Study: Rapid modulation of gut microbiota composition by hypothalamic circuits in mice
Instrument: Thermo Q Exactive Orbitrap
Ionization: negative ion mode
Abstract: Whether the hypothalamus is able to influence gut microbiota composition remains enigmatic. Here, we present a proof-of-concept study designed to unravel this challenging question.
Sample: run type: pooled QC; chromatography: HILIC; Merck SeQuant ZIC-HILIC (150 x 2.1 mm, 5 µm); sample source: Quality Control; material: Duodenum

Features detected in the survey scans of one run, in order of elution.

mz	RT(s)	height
202.0729	139	3.8e5
330.1672	139	3.4e5
356.1539	139	3.2e5
249.0076	139	3.2e5
275.0705	139	3.1e5
182.9979	139	2.8e5
442.1909	139	2.8e5
173.0465	139	1.9e5
215.1042	139	1.8e5
427.2340	139	1.3e5
383.2301	139	1.2e5
382.1360	139	1.2e5
379.0858	139	1.1e5
328.1879	139	1.0e5
384.1489	139	9.8e4
140.0366	139	7.5e4
140.0114	139	7.1e4
153.0317	139	5.5e4
223.0465	139	4.6e4
276.0725	143	9.7e5
388.1802	143	9.4e5
146.0471	143	8.4e5
431.2289	143	6.9e5
273.0380	143	6.6e5
289.0200	143	5.9e5
503.2131	143	5.4e5
390.1959	143	4.7e5
150.9815	143	4.4e5
347.1352	143	4.3e5
132.8691	143	4.2e5
182.9819	143	3.9e5
374.1281	143	3.4e5
178.0004	143	3.4e5
295.0493	143	3.1e5
298.9996	143	3.0e5
417.2138	143	2.9e5
245.1143	143	2.3e5
177.0416	143	2.3e5
376.1801	143	2.3e5
321.0459	143	2.2e5
223.0579	143	2.2e5
357.1016	143	1.8e5
169.0154	143	1.7e5
369.0655	143	1.6e5
152.9786	143	1.5e5
425.1814	143	1.5e5
191.0206	143	1.3e5
73.9708	143	1.1e5
364.0864	143	9.5e4
149.0289	143	8.4e4
190.0552	143	7.2e4
137.9765	143	6.5e4
372.1494	143	5.5e4
179.0359	146	7.2e5
115.0092	146	4.8e5
540.3356	146	4.2e5
793.5045	146	4.1e5
115.0084	146	3.8e5
242.9470	146	2.8e5
495.2234	146	2.8e5
196.9654	146	2.1e5
795.5186	146	1.8e5
244.9439	146	1.6e5
373.1508	146	1.2e5
183.0051	146	1.0e5
439.0708	146	9.3e4
135.0324	149	6.1e5
197.9762	149	5.4e5
203.0205	149	3.5e5
178.9666	149	3.3e5
463.1546	149	2.5e5
79.9567	149	2.3e5
357.1779	149	1.8e5
445.2081	149	1.8e5
293.0513	149	1.3e5
274.1296	149	1.0e5
229.0098	149	8.7e4
127.0162	149	7.9e4
121.0308	149	6.5e4
379.1391	153	7.7e5
406.1582	153	7.4e5
271.0045	153	2.4e5
182.9998	153	2.1e5
89.0027	153	8.1e4
360.1235	153	6.9e4
138.9719	153	3.9e4
133.0155	156	9.7e5
771.5210	156	9.6e5
538.3197	156	7.6e5
273.0379	156	7.5e5
165.0237	156	7.5e5
334.1331	156	5.9e5
401.2043	156	5.6e5
142.0521	156	5.5e5
130.9312	156	5.0e5
545.2775	156	4.8e5
199.0200	156	4.8e5
169.0517	156	4.5e5
427.1975	156	4.5e5
251.0596	156	4.4e5
